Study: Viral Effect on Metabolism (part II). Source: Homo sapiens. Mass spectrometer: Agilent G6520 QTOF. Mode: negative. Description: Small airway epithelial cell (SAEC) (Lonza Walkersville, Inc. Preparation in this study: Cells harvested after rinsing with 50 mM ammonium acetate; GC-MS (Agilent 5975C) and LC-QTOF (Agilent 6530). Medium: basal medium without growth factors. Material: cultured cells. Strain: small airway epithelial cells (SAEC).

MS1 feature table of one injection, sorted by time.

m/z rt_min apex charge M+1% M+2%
292.988 7.30 1.3e3 - - -
138.941 7.31 2.0e3 - - -
291.102 7.31 1.2e3 - - -
140.032 7.33 1.8e3 - - -
215.037 7.33 1.6e3 - - -
289.072 7.33 1.3e3 - - -
194.986 7.33 1.3e3 - - -
447.270 7.33 1.0e3 - - -
316.071 7.33 9.9e2 - - -
248.047 7.35 1.5e3 - - -
174.958 7.35 9.9e2 - - -
365.264 7.36 1.3e3 - - -
581.365 7.36 1.0e3 - - -
433.289 7.43 1.0e3 - - -
144.995 7.45 1.7e3 - - -
192.069 7.45 1.3e3 - - -
237.092 7.45 1.1e3 - - -
263.043 7.48 1.7e3 - - -
344.979 7.48 1.4e3 - - -
273.008 7.48 1.4e3 - - -
202.052 7.48 1.3e3 - - -
344.099 7.50 1.3e3 - - -
267.073 7.51 1.1e3 - - -
401.103 7.51 1.0e3 - - -
359.067 7.53 2.0e3 - - -
225.004 7.53 1.1e3 - - -
176.985 7.53 1.1e3 - - -
391.092 7.53 1.1e3 - - -
74.025 7.55 2.5e3 - - -
205.050 7.55 1.5e3 - - -
223.014 7.56 1.7e3 - - -
237.090 7.56 1.3e3 - - -
380.975 7.58 2.1e3 - - -
435.114 7.58 1.1e3 - - -
228.160 7.61 1.4e3 - - -
449.127 7.61 1.2e3 - - -
205.018 7.63 2.7e3 - - -
373.059 7.63 1.9e3 - - -
330.100 7.65 2.4e3 - - -
444.972 7.65 1.8e3 - - -
287.099 7.65 1.5e3 - - -
344.983 7.66 1.0e3 - - -
494.968 7.68 1.6e3 - - -
498.222 7.68 1.1e3 - - -
455.182 7.70 1.2e3 - - -
487.180 7.70 1.2e3 - - -
358.134 7.71 2.8e3 - - -
242.075 7.71 1.4e3 - - -
666.191 7.73 1.1e3 - - -
503.146 7.75 2.6e3 1 23 -
211.069 7.75 2.3e3 - - -
336.098 7.75 1.3e3 - - -
681.159 7.75 1.3e3 1 30 -
359.132 7.75 1.1e3 - - -
205.021 7.78 2.9e3 - - -
384.143 7.78 2.1e3 1 36 -
519.119 7.78 2.0e3 - - -
319.026 7.78 1.9e3 - - -
220.065 7.78 1.2e3 - - -
426.153 7.78 1.1e3 - - -
394.226 7.78 1.0e3 - - -
315.117 7.80 2.7e3 - - -
230.040 7.80 1.0e3 - - -
291.128 7.81 2.0e3 - - -
817.267 7.81 1.5e3 - - -
344.979 7.81 1.3e3 - - -
499.137 7.81 1.3e3 - - -
311.168 7.81 1.3e3 - - -
394.231 7.81 1.2e3 - - -
121.030 7.83 2.9e3 - - -
359.128 7.85 1.4e3 - - -
665.188 7.86 3.4e3 - - -
833.239 7.86 1.5e3 - - -
482.168 7.88 3.4e3 1 26 -
498.139 7.88 1.8e3 - - -
650.218 7.88 1.3e3 - - -
744.950 7.88 1.3e3 2 49 -
449.126 7.88 1.0e3 - - -
439.186 7.88 1.0e3 - - -
263.035 7.90 2.4e3 - - -
375.120 7.90 1.7e3 - - -
513.109 7.90 1.6e3 - - -
430.977 7.90 1.5e3 - - -
223.013 7.90 1.4e3 - - -
498.216 7.90 1.2e3 - - -
223.016 7.91 1.2e3 - - -
557.089 7.91 9.9e2 - - -
287.100 7.95 1.2e3 - - -
555.095 7.96 2.2e3 - - -
146.175 7.96 1.4e3 - - -
539.121 7.98 2.6e3 - - -
129.090 8.00 1.4e3 - - -
291.126 8.00 1.3e3 - - -
541.115 8.00 1.3e3 - - -
243.037 8.00 1.1e3 - - -
285.044 8.01 1.3e3 - - -
373.068 8.05 2.9e3 - - -
389.039 8.05 1.8e3 - - -
372.080 8.06 1.2e3 - - -
220.992 8.10 2.2e3 - - -
225.002 8.13 1.4e3 - - -
194.988 8.13 1.1e3 - - -
444.992 8.15 2.0e3 - - -
447.000 8.15 1.4e3 - - -
388.132 8.15 1.1e3 - - -
635.353 8.16 9.9e2 - - -
175.163 8.20 1.1e3 - - -
339.033 8.21 9.9e2 - - -
984.995 8.25 1.2e3 - - -
316.060 8.25 1.1e3 - - -
262.066 8.25 1.1e3 - - -
181.035 8.26 1.1e3 - - -
220.999 8.28 2.0e3 - - -
199.803 8.30 1.4e3 - - -
325.017 8.31 1.1e3 - - -
470.251 8.33 1.2e3 - - -
251.070 8.35 3.0e3 - - -
339.042 8.36 1.4e3 - - -
194.989 8.36 1.2e3 - - -
215.066 8.36 1.0e3 - - -
250.040 8.38 1.3e3 - - -
389.035 8.38 9.9e2 - - -
487.278 8.40 1.5e3 - - -
216.068 8.41 2.3e3 - - -
325.184 8.41 1.5e3 - - -
308.084 8.41 1.3e3 - - -
502.958 8.43 1.3e3 - - -
276.952 8.45 1.3e3 - - -
372.073 8.45 1.2e3 - - -
334.911 8.45 1.2e3 - - -
323.098 8.46 1.7e3 - - -
418.093 8.46 1.1e3 - - -
146.174 8.48 1.3e3 - - -
444.997 8.50 1.9e3 - - -
276.955 8.50 1.0e3 - - -
881.024 8.51 1.7e3 - - -
597.079 8.51 1.5e3 - - -
560.922 8.51 1.0e3 - - -
504.959 8.53 1.5e3 - - -
339.052 8.53 1.4e3 - - -
502.962 8.53 1.2e3 - - -
562.916 8.55 1.5e3 - - -
655.038 8.55 1.3e3 - - -
192.997 8.55 1.1e3 - - -
261.983 8.55 1.1e3 - - -
276.952 8.56 1.2e3 - - -
713.000 8.56 1.0e3 - - -
257.074 8.58 2.6e3 - - -
490.981 8.58 1.5e3 - - -
388.131 8.58 1.3e3 - - -
129.090 8.58 1.0e3 - - -
136.891 8.60 1.5e3 - - -
657.035 8.60 1.4e3 - - -
185.013 8.60 9.9e2 - - -
336.907 8.61 1.5e3 - - -
392.864 8.61 1.3e3 - - -
420.092 8.61 1.3e3 - - -
772.951 8.61 1.1e3 - - -
714.994 8.63 1.2e3 - - -
544.951 8.65 3.4e3 1 19 98
307.005 8.65 1.0e3 - - -
322.110 8.66 2.0e3 - - -
322.933 8.66 1.9e3 - - -
548.940 8.66 1.9e3 - - -
325.022 8.66 1.6e3 - - -
316.065 8.66 1.5e3 - - -
452.824 8.66 1.3e3 - - -
380.890 8.68 2.7e3 - - -
322.113 8.68 1.9e3 - - -
394.865 8.68 1.5e3 - - -
602.905 8.68 1.4e3 - - -
272.086 8.68 1.0e3 - - -
604.901 8.70 2.4e3 - - -
664.856 8.70 1.3e3 - - -
434.853 8.71 2.6e3 - - -
189.045 8.73 2.5e3 - - -
262.062 8.73 1.9e3 - - -
276.049 8.73 1.8e3 - - -
316.063 8.73 1.6e3 - - -
606.899 8.73 1.4e3 - - -
662.860 8.73 1.4e3 - - -
722.816 8.73 9.9e2 - - -
162.838 8.75 3.2e3 - - -
440.846 8.75 1.2e3 - - -
510.783 8.75 1.1e3 - - -
206.019 8.75 1.1e3 - - -
394.971 8.75 1.0e3 - - -
211.066 8.76 1.5e3 - - -
311.169 8.76 1.2e3 - - -
197.807 8.78 3.4e3 - - -
345.089 8.78 2.8e3 - - -
438.848 8.78 2.4e3 - - -
494.809 8.80 2.7e3 - - -
124.995 8.80 1.4e3 - - -
550.770 8.80 1.2e3 - - -
556.761 8.80 1.2e3 - - -
137.035 8.81 2.4e3 - - -
552.764 8.81 1.9e3 - - -
251.066 8.81 1.9e3 - - -
554.764 8.81 1.8e3 - - -
492.812 8.81 1.5e3 - - -
421.092 8.81 1.5e3 - - -
612.722 8.81 1.2e3 - - -
272.976 8.81 1.2e3 - - -
284.775 8.81 1.1e3 - - -
195.810 8.83 2.8e3 - - -
114.024 8.83 2.7e3 - - -
496.806 8.83 2.3e3 - - -
552.768 8.83 1.8e3 - - -
388.822 8.83 1.2e3 - - -
347.086 8.83 1.1e3 - - -
610.725 8.83 1.1e3 - - -
208.935 8.85 1.4e3 - - -
445.851 8.85 1.3e3 - - -
498.802 8.85 1.1e3 - - -
269.979 8.86 3.3e3 - - -
96.922 8.86 1.5e3 - - -
164.835 8.86 1.1e3 - - -
271.156 8.86 1.1e3 - - -
420.090 8.88 2.0e3 - - -
329.935 8.88 1.8e3 - - -
310.084 8.88 1.4e3 - - -
506.624 8.88 1.1e3 - - -
560.589 8.90 2.2e3 - - -
208.844 8.90 2.0e3 - - -
327.937 8.90 1.7e3 - - -
194.991 8.90 1.5e3 - - -
265.025 8.90 1.2e3 - - -
233.001 8.90 1.0e3 - - -
189.042 8.91 2.9e3 - - -
258.920 8.91 1.7e3 - - -
384.716 8.91 1.7e3 - - -
287.988 8.91 1.3e3 - - -
269.248 8.91 1.2e3 - - -
365.031 8.91 1.2e3 - - -
289.074 8.91 1.1e3 - - -
447.850 8.91 1.0e3 - - -
271.979 8.93 2.5e3 - - -
500.634 8.93 2.4e3 - - -
504.628 8.93 2.2e3 - - -
558.592 8.93 1.9e3 - - -
562.586 8.93 1.9e3 - - -
386.714 8.93 1.5e3 - - -
564.583 8.93 1.4e3 - - -
440.679 8.93 1.3e3 - - -
794.422 8.93 1.1e3 - - -
498.637 8.93 1.1e3 - - -
618.548 8.93 1.0e3 - - -
250.835 8.93 1.0e3 - - -
502.630 8.95 2.8e3 - - -
442.675 8.95 2.3e3 - - -
154.880 8.95 2.2e3 - - -
132.920 8.95 1.4e3 - - -
387.895 8.95 1.3e3 - - -
257.053 8.95 1.3e3 - - -
252.964 8.95 1.1e3 - - -
444.672 8.96 2.9e3 - - -
210.841 8.96 2.7e3 - - -
324.761 8.96 1.9e3 - - -
446.669 8.96 1.8e3 - - -
212.839 8.96 1.5e3 - - -
404.073 8.96 1.5e3 - - -
330.752 8.96 1.4e3 - - -
330.919 8.96 1.2e3 - - -
503.809 8.96 1.1e3 - - -
134.896 8.98 2.9e3 - - -
193.001 8.98 2.5e3 - - -
535.168 8.98 2.4e3 1 36 -
549.183 8.98 1.4e3 - - -
401.075 8.98 1.2e3 - - -
328.756 9.00 3.2e3 - - -
272.794 9.00 3.2e3 - - -
180.998 9.00 2.2e3 - - -
998.539 9.00 1.5e3 - - -
289.069 9.00 1.1e3 - - -
445.850 9.00 1.1e3 - - -
331.099 9.00 1.1e3 - - -
418.087 9.01 1.6e3 - - -
262.058 9.01 1.6e3 - - -
994.546 9.01 1.3e3 - - -
694.952 9.01 1.1e3 - - -
822.668 9.01 1.0e3 - - -
277.052 9.01 1.0e3 - - -
521.058 9.01 9.9e2 - - -
702.756 9.03 2.2e3 - - -
387.057 9.03 2.2e3 1 28 -
308.086 9.03 2.1e3 - - -
161.995 9.03 2.1e3 - - -
199.804 9.03 1.9e3 - - -
176.983 9.03 1.8e3 - - -
648.791 9.03 1.7e3 - - -
760.714 9.03 1.7e3 - - -
642.800 9.03 1.4e3 - - -
590.018 9.03 1.3e3 - - -
523.056 9.03 1.2e3 - - -
430.972 9.03 1.0e3 - - -
427.126 9.03 1.0e3 - - -
700.760 9.03 1.0e3 - - -
704.752 9.05 2.5e3 - - -
177.040 9.05 1.7e3 - - -
996.544 9.05 1.7e3 - - -
250.040 9.05 1.7e3 - - -
413.103 9.05 1.7e3 - - -
820.669 9.05 1.3e3 - - -
521.151 9.05 1.3e3 - - -
152.937 9.05 1.2e3 - - -
549.190 9.05 1.2e3 - - -
1198.666 9.05 1.1e3 - - -
638.968 9.05 1.1e3 - - -
488.894 9.05 1.0e3 - - -
644.797 9.06 2.9e3 - - -
323.095 9.06 2.0e3 - - -
532.875 9.06 2.0e3 - - -
966.832 9.06 1.8e3 - - -
590.833 9.06 1.7e3 - - -
544.855 9.06 1.2e3 - - -
412.054 9.06 1.1e3 - - -
160.842 9.08 3.4e3 - - -
584.841 9.08 2.2e3 - - -
201.047 9.08 2.1e3 - - -
762.712 9.08 1.9e3 - - -
706.749 9.08 1.5e3 - - -
484.899 9.08 1.4e3 - - -
330.981 9.08 1.4e3 - - -
647.974 9.08 1.1e3 - - -
646.794 9.10 2.8e3 - - -
964.833 9.10 2.3e3 - - -
844.928 9.10 2.1e3 - - -
471.925 9.10 2.0e3 - - -
962.836 9.10 1.8e3 - - -
764.709 9.10 1.7e3 - - -
1196.669 9.10 1.4e3 - - -
906.875 9.11 2.5e3 - - -
426.940 9.11 1.9e3 - - -
908.874 9.11 1.4e3 - - -
463.104 9.11 1.3e3 - - -
1022.797 9.11 1.2e3 - - -
1024.789 9.11 1.1e3 - - -
518.176 9.11 1.1e3 - - -
902.880 9.11 1.0e3 - - -
530.058 9.13 2.3e3 - - -
904.878 9.13 2.2e3 1 25 -
486.896 9.13 2.0e3 - - -
532.059 9.13 1.6e3 - - -
416.960 9.13 1.4e3 - - -
791.963 9.13 1.3e3 - - -
444.972 9.15 9.9e2 - - -
547.210 9.16 1.7e3 - - -
687.020 9.16 1.5e3 - - -
415.964 9.16 1.1e3 - - -
451.161 9.18 1.8e3 - - -
318.044 9.18 1.6e3 - - -
428.937 9.18 1.4e3 - - -
691.975 9.20 3.5e3 - - -
269.247 9.20 2.9e3 - - -
866.998 9.20 2.7e3 - - -
365.266 9.20 2.4e3 - - -
605.996 9.20 2.1e3 - - -
339.199 9.20 1.9e3 - - -
706.992 9.20 1.8e3 - - -
305.024 9.20 1.7e3 - - -
855.981 9.20 1.6e3 - - -
908.054 9.20 1.6e3 - - -
1050.049 9.20 1.5e3 - - -
434.945 9.20 1.5e3 - - -
518.184 9.20 1.4e3 - - -
1149.221 9.20 1.2e3 - - -
744.973 9.20 1.2e3 - - -
490.904 9.20 1.1e3 - - -
1108.999 9.21 2.2e3 - - -
250.043 9.21 1.1e3 - - -
689.017 9.23 1.7e3 - - -
474.102 9.23 1.7e3 - - -
732.180 9.23 1.6e3 - - -
251.066 9.23 1.2e3 - - -
376.987 9.25 2.9e3 - - -
318.040 9.25 1.6e3 - - -
792.139 9.25 1.3e3 - - -
271.084 9.25 1.3e3 - - -
790.139 9.25 1.3e3 - - -
761.247 9.25 1.2e3 - - -
364.118 9.25 1.2e3 - - -
136.048 9.25 1.1e3 - - -
889.141 9.26 1.4e3 - - -
501.170 9.28 3.2e3 - - -
235.074 9.28 2.1e3 - - -
181.002 9.28 1.6e3 - - -
370.979 9.28 1.6e3 - - -
209.071 9.28 1.4e3 - - -
833.182 9.30 1.4e3 - - -
1021.332 9.30 1.3e3 - - -
423.085 9.30 1.3e3 - - -
236.069 9.30 1.2e3 - - -
156.066 9.30 1.1e3 - - -
819.207 9.31 3.2e3 - - -
1078.291 9.31 2.6e3 - - -
180.999 9.31 1.5e3 - - -
577.112 9.31 1.5e3 - - -
236.065 9.31 1.3e3 - - -
479.182 9.31 1.1e3 - - -
